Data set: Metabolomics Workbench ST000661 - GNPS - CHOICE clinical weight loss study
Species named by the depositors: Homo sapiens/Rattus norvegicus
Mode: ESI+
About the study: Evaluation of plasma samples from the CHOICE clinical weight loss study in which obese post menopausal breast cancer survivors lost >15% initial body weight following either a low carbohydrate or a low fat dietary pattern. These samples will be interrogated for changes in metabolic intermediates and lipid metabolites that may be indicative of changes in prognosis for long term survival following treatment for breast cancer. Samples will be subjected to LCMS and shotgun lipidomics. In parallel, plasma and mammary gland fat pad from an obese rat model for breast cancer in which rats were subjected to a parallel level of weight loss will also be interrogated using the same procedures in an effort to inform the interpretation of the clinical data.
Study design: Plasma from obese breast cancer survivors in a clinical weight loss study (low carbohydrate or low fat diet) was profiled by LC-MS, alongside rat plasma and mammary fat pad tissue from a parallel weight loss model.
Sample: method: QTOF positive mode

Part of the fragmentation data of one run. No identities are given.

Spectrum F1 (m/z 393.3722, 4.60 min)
<mzs>67.0558 67.0607 109.1032 149.0236 167.0314 195.0371 232.9876 261.1443 279.1659 376.2595</mzs>
<intensities>439 1536 3333 10000 1154 481 1227 866 2537 3464</intensities>

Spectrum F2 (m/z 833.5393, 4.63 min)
<mzs>184.0685 219.1755 417.1589 592.2668 648.3135 704.3748 815.4465 833.5403</mzs>
<intensities>610 1683 8423 3572 673 1053 679 10000</intensities>

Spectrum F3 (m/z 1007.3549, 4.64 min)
<mzs>479.0810 895.2356 951.2968 1007.3600</mzs>
<intensities>408 3789 2474 10000</intensities>

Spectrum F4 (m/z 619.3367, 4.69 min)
<mzs>223.0518 619.3345</mzs>
<intensities>1334 10000</intensities>

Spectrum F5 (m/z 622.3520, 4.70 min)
<mzs>223.0522 224.0555 271.2058 272.2092 279.1148 280.1186 335.1776 336.1816 398.0643 433.1543 434.1581 453.1230 454.1270 509.1858 510.1895 565.2482 566.2516 620.3450</mzs>
<intensities>2183 1260 1070 1318 1925 1560 1471 1912 621 838 1119 2042 3195 4254 10000 1465 6906 616</intensities>

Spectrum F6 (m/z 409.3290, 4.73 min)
<mzs>71.0867 85.1073 165.0887 177.0918 179.1062 187.1111 191.1061 193.1209 195.0344 195.0990 205.1233 215.1463 233.1789 265.1812 308.1665 317.2536 335.2632 409.3247</mzs>
<intensities>2300 1888 6827 4542 2739 2800 3773 2845 4766 1906 1954 2002 2084 10000 2396 4861 4997 4142</intensities>

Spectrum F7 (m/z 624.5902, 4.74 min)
<mzs>223.0520 224.0550 225.0568 279.1136 280.1191 281.1215 336.1807 337.1833 435.1607 436.1621 454.1271 455.1285 456.1310 510.1890 511.1925 512.1948 567.2540 568.2566</mzs>
<intensities>1226 1250 1034 689 1214 988 1087 1122 1001 840 780 2614 2058 1207 6181 10000 2221 8889</intensities>

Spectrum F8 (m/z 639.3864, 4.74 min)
<mzs>223.0522 279.1149 280.1181 335.1776 336.1810 453.1226 454.1269 509.1853 510.1891 565.2480 566.2509 621.3100 622.3135</mzs>
<intensities>593 538 430 499 638 638 975 1517 3621 629 3210 513 10000</intensities>

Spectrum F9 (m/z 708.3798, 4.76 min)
<mzs>88.0782 184.0729 509.1789 565.2416 621.3102 621.3532 623.3168 706.2383 708.3795</mzs>
<intensities>1047 278 260 64 1222 101 101 72 10000</intensities>

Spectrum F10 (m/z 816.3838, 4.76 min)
<mzs>116.9687 195.0365 196.0394</mzs>
<intensities>869 10000 2060</intensities>

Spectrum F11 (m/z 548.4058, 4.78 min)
<mzs>257.2124 376.3961 394.4045 428.0112 471.2245 474.3699 488.0264 513.4185 530.3996 531.4413 548.4086</mzs>
<intensities>100 1705 1400 309 72 316 110 197 1098 115 10000</intensities>

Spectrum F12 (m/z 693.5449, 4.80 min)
<mzs>73.0806 184.0730 185.0774 186.0773 223.0515 357.9814 453.1315 499.3676 509.1779 565.2455 595.5436 621.3055 621.3393 637.3312 652.3720 675.5235 675.5419 693.5485</mzs>
<intensities>476 3459 742 365 200 169 142 149 427 212 326 1554 278 169 341 231 174 10000</intensities>

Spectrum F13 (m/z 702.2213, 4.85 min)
<mzs>184.0710 207.0320 223.0619 266.9987 267.0171 281.0515 297.0868 341.0196 355.0700 371.1019 371.1288 415.0396 429.0855 445.1199 639.9657 651.1478 667.1724 702.2163</mzs>
<intensities>876 929 1038 1298 243 957 514 1605 5098 4114 287 303 2468 4714 502 634 898 10000</intensities>

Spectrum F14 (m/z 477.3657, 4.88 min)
<mzs>59.0646 195.0358 269.2082 312.9479 361.0862 399.0282 416.9992 417.1620 417.3493 460.2894 477.3714</mzs>
<intensities>6040 2480 897 242 260 546 1674 1116 1116 1172 10000</intensities>

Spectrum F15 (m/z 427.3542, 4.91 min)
<mzs>109.1001 165.0909 203.1107 217.0174 219.1369 231.1378</mzs>
<intensities>422 10000 3024 1787 1197 615</intensities>

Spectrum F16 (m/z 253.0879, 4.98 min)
<mzs>59.0637 116.9687 134.9801 195.0363 253.0899</mzs>
<intensities>4136 7158 524 10000 713</intensities>

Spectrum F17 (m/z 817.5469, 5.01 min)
<mzs>163.1104 179.1064 195.0333 203.1402 219.1741 308.1212 364.1866 470.2316 526.2924 582.3550 632.3354 632.3625 688.3953 744.4606 800.5203 800.5453 817.5459</mzs>
<intensities>641 1326 477 154 3176 182 850 1219 1622 736 1033 163 3774 1735 1976 318 10000</intensities>

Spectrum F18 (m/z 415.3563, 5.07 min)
<mzs>123.0819 151.0766 151.0935 191.1030 205.1241 295.0109 397.0511 415.3612</mzs>
<intensities>2645 4048 1173 1319 455 546 1901 10000</intensities>

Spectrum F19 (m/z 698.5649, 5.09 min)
<mzs>514.4594 515.4611 638.4541 639.4535</mzs>
<intensities>1490 7361 1011 10000</intensities>

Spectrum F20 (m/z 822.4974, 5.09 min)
<mzs>184.0717 822.4982</mzs>
<intensities>1491 10000</intensities>

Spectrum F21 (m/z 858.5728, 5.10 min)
<mzs>59.0636 184.0689 416.1902 516.4819 697.5157 698.5172 773.5044 797.4922 798.4696 798.5049 800.5861 858.5782</mzs>
<intensities>348 404 202 702 437 350 2468 280 1589 374 468 10000</intensities>

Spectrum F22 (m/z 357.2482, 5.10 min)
<mzs>162.9466 222.0515 225.1501 284.9742 348.2492 357.2513</mzs>
<intensities>4583 724 729 1639 906 10000</intensities>

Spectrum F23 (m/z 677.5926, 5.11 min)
<mzs>184.0735 185.0767 186.0768</mzs>
<intensities>10000 3347 1488</intensities>

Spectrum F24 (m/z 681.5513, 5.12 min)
<mzs>184.0719 185.0773 271.2152 279.1090 335.1754 468.4830 474.4716 498.4880 509.1802 565.2454 621.3088 622.4741 681.5522</mzs>
<intensities>480 263 268 323 280 397 200 2878 660 813 2445 4473 10000</intensities>

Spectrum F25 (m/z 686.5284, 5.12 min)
<mzs>184.0722 280.2646 280.3013 474.4777 492.4764 492.4859 514.4669 675.5397 675.5679 686.5268</mzs>
<intensities>1152 379 190 247 1130 502 1027 2649 883 10000</intensities>

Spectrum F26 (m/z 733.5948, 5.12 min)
<mzs>184.0732 675.5419 675.5915 733.5958</mzs>
<intensities>4346 10000 548 2131</intensities>

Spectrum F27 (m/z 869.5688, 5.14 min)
<mzs>184.0718 675.5405 833.4401 869.5701</mzs>
<intensities>2720 10000 450 2544</intensities>

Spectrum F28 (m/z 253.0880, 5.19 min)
<mzs>59.0644 116.9686 134.9788 195.0362 253.0891</mzs>
<intensities>4045 8940 675 10000 727</intensities>

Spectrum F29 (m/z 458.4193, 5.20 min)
<mzs>71.0841 98.0941 156.1378 174.1477 325.3079 458.4200</mzs>
<intensities>154 249 568 1566 2153 10000</intensities>

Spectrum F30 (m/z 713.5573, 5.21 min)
<mzs>125.0018 184.0738 500.4782 654.4259 713.5509</mzs>
<intensities>623 7861 779 1082 10000</intensities>

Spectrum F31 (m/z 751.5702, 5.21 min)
<mzs>184.0724 184.0920 568.4360 692.4341 751.5729</mzs>
<intensities>3652 482 430 285 10000</intensities>

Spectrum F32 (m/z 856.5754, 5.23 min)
<mzs>166.0703 184.0753 724.5526 798.5812 838.4777 856.5645</mzs>
<intensities>191 1305 697 105 428 10000</intensities>

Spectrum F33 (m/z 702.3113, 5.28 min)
<mzs>125.0000 184.0732 185.0765 683.5503 684.5639</mzs>
<intensities>711 10000 847 524 603</intensities>

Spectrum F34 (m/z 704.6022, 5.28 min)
<mzs>184.0728 185.0762 186.0776 187.0786 686.5616</mzs>
<intensities>10000 3934 3354 487 428</intensities>

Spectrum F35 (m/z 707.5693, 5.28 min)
<mzs>184.0719 186.0780 494.4896 500.4798 518.4901 524.5004 648.4973 705.2933 707.5672</mzs>
<intensities>252 163 382 268 149 1809 2847 116 10000</intensities>

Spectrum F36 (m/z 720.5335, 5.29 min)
<mzs>184.0758 262.2545 280.2706 286.9411 346.0156 370.2530 500.4811 500.5137 518.4951 636.4126 650.4229 654.4089 680.4116 680.4331 690.9922 695.4641 718.2460 720.5319</mzs>
<intensities>161 203 206 85 93 120 1339 224 1058 253 96 96 98 436 780 297 352 10000</intensities>

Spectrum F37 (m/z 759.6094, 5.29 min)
<mzs>184.0728 701.5607</mzs>
<intensities>3491 10000</intensities>

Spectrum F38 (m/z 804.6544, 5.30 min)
<mzs>104.1077 184.0734 184.0938 185.0715 444.2168 500.4783 518.4869 621.4850 664.4590 723.5442 724.5549 745.4711 745.4926 774.4956 799.5335 802.0773 804.6600</mzs>
<intensities>394 1599 72 108 149 158 80 396 410 190 190 530 193 295 300 200 10000</intensities>

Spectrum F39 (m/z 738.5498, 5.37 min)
<mzs>124.9995 184.0729 281.2445 393.2772 439.2500 439.2688 555.4399 703.5146 721.4960 721.5283 738.5515</mzs>
<intensities>404 6919 546 359 341 569 767 1007 291 3352 10000</intensities>

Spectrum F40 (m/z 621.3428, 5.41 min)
<mzs>223.0508 225.0668 232.9838 239.0821 271.2066 279.1155 324.9056 335.1763 337.1948 397.0610 415.1781 427.0131 445.0207 453.1247 509.1858 565.2448 603.0307 621.3410</mzs>
<intensities>374 162 290 135 130 298 316 216 108 107 545 1447 146 416 1522 888 1021 10000</intensities>

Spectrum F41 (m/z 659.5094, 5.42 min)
<mzs>262.2533 500.4865 518.4941 599.4285 641.4910 641.5342 659.5157</mzs>
<intensities>1212 3669 10000 539 1060 781 9468</intensities>

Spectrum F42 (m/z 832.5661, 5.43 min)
<mzs>184.0738 222.0914 561.3444 676.4599 687.4838 712.5474 750.5596 772.5541 774.5672 786.5709 829.9459 832.5748</mzs>
<intensities>3411 276 263 207 1777 213 398 253 4241 335 361 10000</intensities>

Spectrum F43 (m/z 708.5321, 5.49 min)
<mzs>86.0952 184.0737 280.2625 346.0148 455.8195 488.4842 506.4889 638.4109 668.4180 678.9827 679.0074 708.5341</mzs>
<intensities>109 576 196 291 83 691 836 740 303 305 764 10000</intensities>

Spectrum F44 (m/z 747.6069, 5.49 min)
<mzs>184.0723 689.5572 747.6013</mzs>
<intensities>4917 6143 10000</intensities>

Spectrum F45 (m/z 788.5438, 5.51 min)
<mzs>184.0740 594.4828 730.5367 788.5321</mzs>
<intensities>1494 1084 10000 6323</intensities>

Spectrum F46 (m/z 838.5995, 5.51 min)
<mzs>184.0724 694.4562 741.5234 742.5528 753.5171 780.5513 838.5897</mzs>
<intensities>1791 735 1215 405 1553 10000 4861</intensities>

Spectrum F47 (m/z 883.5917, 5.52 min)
<mzs>184.0724 689.5567 883.5908</mzs>
<intensities>2732 10000 4553</intensities>

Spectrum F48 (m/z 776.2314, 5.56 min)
<mzs>184.0739 267.0020 281.0530 297.0808 341.0183 355.0694 371.1006 415.0317 429.0886 429.1090 445.1236 503.1081 593.4506 717.4567 730.5366 741.2092 754.5377 776.2303</mzs>
<intensities>2636 849 1930 882 1757 3963 4449 912 2435 646 2091 1542 779 1071 756 827 1472 10000</intensities>

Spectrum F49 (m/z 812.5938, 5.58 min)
<mzs>184.0740 502.3235 752.5079 754.5342 812.5948</mzs>
<intensities>2475 436 2018 10000 4884</intensities>

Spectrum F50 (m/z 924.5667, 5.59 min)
<mzs>184.0732 730.5389 924.5654</mzs>
<intensities>1268 10000 2651</intensities>

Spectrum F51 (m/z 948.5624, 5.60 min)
<mzs>184.0735 754.5383 948.5605</mzs>
<intensities>1479 10000 3176</intensities>

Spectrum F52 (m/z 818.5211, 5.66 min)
<mzs>162.9538 184.0732 219.1735 220.1739 435.1905 516.3117 538.2842 635.4131 635.4479 759.4352 760.5645 778.5312 818.5092</mzs>
<intensities>87 352 309 88 87 271 156 162 188 1771 97 243 10000</intensities>

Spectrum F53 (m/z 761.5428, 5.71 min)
<mzs>184.0739 185.0789 186.0789 578.4922 702.4815 703.5720 703.6102 758.5495</mzs>
<intensities>10000 2960 2572 1176 598 2495 1397 932</intensities>

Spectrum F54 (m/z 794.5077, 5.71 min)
<mzs>162.9551 184.0727 185.0743 186.0783 611.4440 735.4380 794.5168</mzs>
<intensities>190 1273 276 168 91 1476 10000</intensities>

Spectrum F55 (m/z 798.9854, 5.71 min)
<mzs>184.0732 184.0972 411.0436</mzs>
<intensities>10000 3181 5281</intensities>

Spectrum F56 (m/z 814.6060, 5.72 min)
<mzs>184.0732 631.4708 755.4695 756.5539 814.6049</mzs>
<intensities>1432 419 520 10000 1332</intensities>

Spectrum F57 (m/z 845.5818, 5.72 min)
<mzs>60.0818 184.0755 184.0893 195.0356 197.1185 219.1750 415.2268 444.2165 502.3304 503.2919 779.5178 779.5651 786.4588 830.5552 845.5918</mzs>
<intensities>153 2803 641 440 332 350 963 498 1198 1326 220 220 1658 1135 10000</intensities>

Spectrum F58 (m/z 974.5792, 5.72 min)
<mzs>184.0729 780.5538 974.5817</mzs>
<intensities>1172 10000 2026</intensities>

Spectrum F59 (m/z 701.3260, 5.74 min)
<mzs>124.9972 184.0728</mzs>
<intensities>1332 10000</intensities>

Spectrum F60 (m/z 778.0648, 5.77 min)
<mzs>184.0748 595.4688 666.4836 719.4625 719.4852 756.5712 757.5809 758.5518 778.0725</mzs>
<intensities>10000 1013 3218 2228 2228 5427 3430 3432 9846</intensities>
